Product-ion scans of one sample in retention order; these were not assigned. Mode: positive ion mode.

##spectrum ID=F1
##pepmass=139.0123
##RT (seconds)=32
78.9950	217
79.0178	107
88.9913	135
97.0067	999
99.0039	49
115.0159	48
118.0155	157
120.9872	64
122.9674	193
123.9787	62

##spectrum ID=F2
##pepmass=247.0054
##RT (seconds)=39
124.9991	296
140.9969	168
143.0114	539
143.9829	408
159.0058	999
168.9161	270
168.9920	371
171.9036	176
186.9286	539
187.0009	775

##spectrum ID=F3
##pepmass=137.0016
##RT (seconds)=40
76.9992	81
77.9865	548
86.0039	182
86.9924	999
95.0087	929
95.9976	862
102.9519	69
104.0142	486
116.0042	342
118.9459	65

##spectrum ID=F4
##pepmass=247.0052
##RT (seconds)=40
140.9942	146
143.0116	276
143.9823	334
159.0067	999
168.9146	108
168.9911	303
171.9034	255
186.9270	460
187.0007	726
189.9158	135

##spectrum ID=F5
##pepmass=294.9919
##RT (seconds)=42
79.0197	153
156.9771	285
174.9866	898
192.9913	164
194.9938	138
215.0201	154
216.9812	473
234.9878	999
236.9832	164
294.9954	190

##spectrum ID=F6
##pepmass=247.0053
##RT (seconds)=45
125.0012	186
143.0110	526
143.9831	304
153.8931	260
159.0069	999
168.9908	257
171.9049	269
186.9281	453
187.0031	721
189.9128	175

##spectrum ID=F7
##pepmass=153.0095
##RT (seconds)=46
78.9963	455
97.0081	999
104.9936	161
110.0189	137
118.0159	300
123.0085	276
139.0013	125
140.9791	336
141.0163	163
141.9905	165

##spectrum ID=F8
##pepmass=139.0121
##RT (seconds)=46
78.9962	219
88.9935	122
90.9828	71
96.0114	46
97.0069	999
99.0019	59
104.9564	116
108.9882	49
118.0161	68
122.9675	65

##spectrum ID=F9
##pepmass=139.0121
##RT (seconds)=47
78.9948	292
79.0200	81
88.9918	89
90.9801	128
97.0072	999
99.0020	86
104.9539	91
109.0100	134
118.0158	104
122.9695	199

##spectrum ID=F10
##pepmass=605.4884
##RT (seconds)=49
152.9464	774
155.9338	128
170.9565	999
172.9545	186
188.9671	221
247.9305	175
321.9287	115
545.4888	675
545.9778	219
575.4905	383

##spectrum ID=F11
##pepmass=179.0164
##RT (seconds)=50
97.0076	102
101.0028	750
110.0103	120
119.0151	76
124.9636	104
125.9715	84
140.0105	437
142.9740	174
159.0077	999
174.9847	101

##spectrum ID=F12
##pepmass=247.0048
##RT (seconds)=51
143.0115	583
143.9824	221
153.8931	272
159.0067	999
168.9172	221
168.9922	447
171.9031	234
186.9281	359
187.0030	538
189.9140	145

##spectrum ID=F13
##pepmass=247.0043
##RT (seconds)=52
124.9969	227
143.0100	595
143.9822	601
153.8936	367
159.0069	999
168.9167	250
168.9899	588
171.9034	507
186.9268	706
187.0012	737

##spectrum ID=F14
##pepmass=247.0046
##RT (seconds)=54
90.9021	143
125.0012	298
143.0094	501
143.9821	312
159.0078	999
168.9175	205
168.9925	180
171.9048	351
186.9287	268
187.0017	447

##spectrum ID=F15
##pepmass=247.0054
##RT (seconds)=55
125.0009	334
140.9984	275
143.0102	492
143.9824	311
159.0075	907
168.9901	375
171.9048	557
186.9277	642
187.0021	999
189.9122	221

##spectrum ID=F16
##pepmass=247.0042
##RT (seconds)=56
125.0011	238
143.0130	278
143.9819	267
159.0072	999
168.9171	219
168.9927	244
171.9037	343
186.9286	332
187.0013	450
189.9176	177

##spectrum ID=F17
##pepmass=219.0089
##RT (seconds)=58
84.9525	62
97.0063	98
125.9707	81
140.9955	87
141.9883	66
143.9812	322
152.9622	63
158.9544	103
159.0050	999
219.0059	77

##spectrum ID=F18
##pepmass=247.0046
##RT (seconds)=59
125.0006	342
143.0105	368
143.9826	323
153.8929	153
159.0074	999
168.9167	155
168.9908	207
171.9050	298
186.9262	334
187.0006	473

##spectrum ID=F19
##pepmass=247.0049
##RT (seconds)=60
125.0014	320
143.0124	422
143.9834	312
153.8926	217
159.0068	999
168.9161	255
168.9919	342
171.9045	370
186.9285	515
187.0029	754

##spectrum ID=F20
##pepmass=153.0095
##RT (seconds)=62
78.9957	370
97.0072	999
101.0137	128
104.9939	181
108.9913	115
110.0177	186
123.0092	250
140.9770	166
141.0160	254
141.9845	117

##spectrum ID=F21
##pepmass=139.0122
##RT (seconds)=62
78.9956	443
86.9947	175
88.0195	55
88.9887	151
97.0075	999
99.0040	80
104.0162	67
104.9558	70
108.9919	98
122.9701	206

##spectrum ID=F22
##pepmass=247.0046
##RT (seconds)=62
125.0011	229
143.0120	322
143.9823	303
153.8935	303
159.0066	999
168.9175	156
168.9892	238
171.9048	313
186.9269	506
187.0014	514

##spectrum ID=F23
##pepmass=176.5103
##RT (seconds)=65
76.9971	48
86.0033	240
86.9933	110
95.0086	999
96.0012	126
104.0138	478
107.0002	46
116.0054	288
125.0093	118
146.0073	141

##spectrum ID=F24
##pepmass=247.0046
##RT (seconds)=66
143.0128	432
143.9837	372
153.8960	219
159.0078	999
168.9157	207
168.9906	601
171.9051	267
186.9278	455
187.0029	799
189.9164	198

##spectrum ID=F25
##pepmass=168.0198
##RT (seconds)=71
88.0085	171
90.9969	180
100.0000	999
101.0054	471
101.9979	996
108.0157	842
109.0070	314
111.0027	266
120.9784	225
138.0192	392

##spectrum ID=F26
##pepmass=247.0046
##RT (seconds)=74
90.9029	149
143.0114	262
143.9834	374
153.8940	216
159.0069	999
168.9165	165
168.9910	270
171.9056	340
186.9258	327
187.0018	587

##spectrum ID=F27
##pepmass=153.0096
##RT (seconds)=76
78.9959	124
97.0064	999
104.9966	191
108.9895	91
109.0122	109
110.0179	124
123.0091	153
138.9963	87
140.9812	415
141.0168	205

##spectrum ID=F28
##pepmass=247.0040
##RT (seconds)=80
125.0011	271
143.0112	484
143.9829	299
153.8951	246
159.0067	999
168.9164	255
171.9038	336
186.9282	261
187.0019	648
189.9127	129

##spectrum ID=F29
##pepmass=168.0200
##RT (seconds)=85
91.9839	277
92.9863	210
100.0014	756
100.9895	346
101.0037	381
101.9987	999
108.0164	671
109.0060	713
110.0078	196
111.0034	317

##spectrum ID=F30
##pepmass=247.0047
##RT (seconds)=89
90.9030	130
125.0028	160
143.0124	205
143.9812	306
153.8961	194
159.0070	999
168.9918	376
171.9043	308
186.9281	590
187.0022	559

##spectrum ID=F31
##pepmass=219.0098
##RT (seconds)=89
97.0077	117
125.9723	111
134.9595	172
140.9960	322
143.8368	65
143.9341	95
143.9829	338
158.9556	95
159.0061	999
219.0112	172

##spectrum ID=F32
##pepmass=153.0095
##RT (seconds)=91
78.9978	155
90.9780	158
97.0079	999
104.9927	179
108.9886	188
118.0148	408
123.0077	197
139.0017	235
140.9809	762
141.0153	403

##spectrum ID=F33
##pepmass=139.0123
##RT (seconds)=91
78.9842	134
78.9981	386
79.0197	83
88.9916	69
97.0085	999
100.9970	60
104.9607	81
108.9907	62
122.9682	205
123.9774	93

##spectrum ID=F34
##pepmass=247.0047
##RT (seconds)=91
143.0119	655
143.9841	424
153.8926	626
159.0066	999
168.9153	290
168.9938	218
171.9042	684
186.9292	747
187.0032	862
189.9137	209

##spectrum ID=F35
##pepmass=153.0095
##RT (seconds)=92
78.9963	774
97.0074	999
101.0126	95
104.9929	190
110.0190	144
123.0066	117
132.0159	91
140.9784	373
141.0154	345
141.9847	138

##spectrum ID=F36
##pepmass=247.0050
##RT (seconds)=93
125.0013	256
143.0121	547
143.9832	267
153.8946	205
159.0058	999
168.9182	317
168.9909	390
171.9048	401
186.9268	413
187.0014	699

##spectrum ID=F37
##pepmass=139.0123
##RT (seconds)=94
76.9627	75
78.9954	289
79.0176	70
87.9132	66
88.9936	142
97.0073	999
100.9952	131
104.9579	70
118.0154	147
122.9706	109

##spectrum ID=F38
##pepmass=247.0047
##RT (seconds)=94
90.9029	181
143.0111	431
143.9827	515
159.0063	999
168.9176	319
168.9915	311
171.9049	462
186.9276	656
187.0009	747
189.9144	248

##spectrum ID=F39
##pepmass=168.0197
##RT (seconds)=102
100.0004	999
101.0054	208
101.9981	917
102.9961	162
108.0161	910
109.0071	430
110.0071	192
111.0014	182
138.0181	665
151.9990	236

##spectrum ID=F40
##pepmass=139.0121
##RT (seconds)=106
78.9961	455
79.0201	93
88.9904	113
90.9822	113
97.0075	999
99.0044	89
104.9569	108
120.9896	63
122.9696	136
123.9752	59

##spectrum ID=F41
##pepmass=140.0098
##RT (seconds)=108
78.9966	394
80.9922	451
97.0080	954
98.9967	558
104.9666	261
110.0093	221
115.0172	226
124.9648	999
125.9736	369
126.9586	165

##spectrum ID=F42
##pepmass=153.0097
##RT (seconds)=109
78.9954	398
97.0077	999
101.0130	299
104.9940	189
106.9734	105
110.0169	190
123.0091	176
140.9801	388
141.0181	310
141.9853	132

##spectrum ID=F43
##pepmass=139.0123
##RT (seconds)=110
78.9982	202
79.0237	61
88.9926	118
95.9991	60
97.0071	999
98.9946	90
109.9625	57
118.0161	99
123.9771	120
125.9525	80

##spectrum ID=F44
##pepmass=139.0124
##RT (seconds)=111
78.9952	290
79.0201	164
87.9815	52
87.9962	65
96.0008	120
97.0075	999
99.0044	67
108.9875	51
118.0155	87
122.9706	75

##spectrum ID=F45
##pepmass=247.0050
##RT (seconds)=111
90.9019	214
125.0001	208
143.0126	384
153.8929	292
159.0062	999
168.9200	275
171.9046	464
186.9268	878
187.0016	858
189.9150	229

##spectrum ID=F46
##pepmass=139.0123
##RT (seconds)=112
77.0192	94
78.9960	542
90.9771	94
95.0074	67
97.0069	999
104.9680	69
108.9890	148
115.0172	59
120.9902	98
125.9562	57

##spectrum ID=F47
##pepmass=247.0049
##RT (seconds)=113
143.0123	601
143.9832	198
153.8944	230
159.0070	999
168.9182	290
168.9901	248
171.9039	430
186.9285	588
187.0006	657
189.9146	244

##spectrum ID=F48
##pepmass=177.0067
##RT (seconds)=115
86.0033	293
86.9985	150
95.0090	999
96.0027	352
104.0137	463
105.0109	126
116.0059	287
117.9991	121
125.0126	98
126.0069	96

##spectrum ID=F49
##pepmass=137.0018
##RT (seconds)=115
77.9876	342
86.0026	534
86.9934	604
87.9297	103
95.0088	999
95.9985	451
97.0033	137
104.0144	554
116.0075	198
118.9947	76

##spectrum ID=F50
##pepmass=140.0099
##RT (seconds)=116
78.9962	342
88.9921	161
90.9852	109
95.9998	95
97.0066	999
99.0023	501
101.9927	237
110.0055	109
124.9639	290
133.9918	102

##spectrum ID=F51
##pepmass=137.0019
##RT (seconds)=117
77.9877	278
86.0039	223
86.9930	574
95.0084	999
95.9999	289
97.0015	63
103.9673	63
104.0138	325
116.0053	123
125.0107	89

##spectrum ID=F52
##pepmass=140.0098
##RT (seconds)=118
88.9897	258
90.9844	197
97.0067	999
99.0050	277
104.9568	353
108.9907	386
117.0165	177
124.9631	455
125.9727	250
128.9440	173

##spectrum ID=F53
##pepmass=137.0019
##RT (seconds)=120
77.9875	402
80.0110	85
86.0018	205
86.9928	843
87.9980	128
95.0090	999
95.9974	890
104.0134	536
116.0056	192
122.8795	73

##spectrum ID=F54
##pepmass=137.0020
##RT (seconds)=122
77.9872	204
86.0035	342
86.9729	97
86.9923	702
87.9969	93
95.0083	999
95.9981	563
104.0134	427
116.0039	168
125.0098	91

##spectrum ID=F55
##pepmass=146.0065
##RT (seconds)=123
71.9289	319
72.9356	292
85.9980	205
86.9924	368
95.0081	999
95.9983	342
108.9617	227
116.9120	230
124.9905	211
134.9199	433

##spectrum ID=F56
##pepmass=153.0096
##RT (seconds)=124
78.9953	464
90.9789	155
97.0066	999
101.0134	272
104.9937	164
109.0131	199
118.0180	130
123.0090	202
140.9804	226
141.0161	350

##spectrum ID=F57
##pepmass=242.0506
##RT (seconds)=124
124.0101	61
151.0308	413
160.0345	999
168.0314	51
176.9983	51
182.0499	91
190.0365	51
191.0507	105
213.0167	159
221.0546	212

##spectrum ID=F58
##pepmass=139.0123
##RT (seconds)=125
78.9966	691
79.0207	136
88.0015	93
88.9917	129
90.9955	99
95.0097	393
97.0078	999
105.0073	127
122.9683	512
125.9550	181

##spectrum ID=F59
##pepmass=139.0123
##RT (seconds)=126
77.0012	84
78.9958	320
97.0068	999
97.9779	86
105.0003	88
108.9904	79
117.0053	90
118.9873	77
120.9888	93
123.9756	116

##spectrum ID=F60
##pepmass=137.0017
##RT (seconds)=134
86.0018	259
86.9936	839
87.9993	153
95.0081	934
95.9978	999
97.0053	116
103.8935	97
104.0150	602
116.0070	210
118.0000	87

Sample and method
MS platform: Maxis II HD Bruker q-TOF
Preparation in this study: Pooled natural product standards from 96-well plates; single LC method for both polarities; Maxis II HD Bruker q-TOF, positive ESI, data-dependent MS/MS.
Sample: run type: standard
Dataset: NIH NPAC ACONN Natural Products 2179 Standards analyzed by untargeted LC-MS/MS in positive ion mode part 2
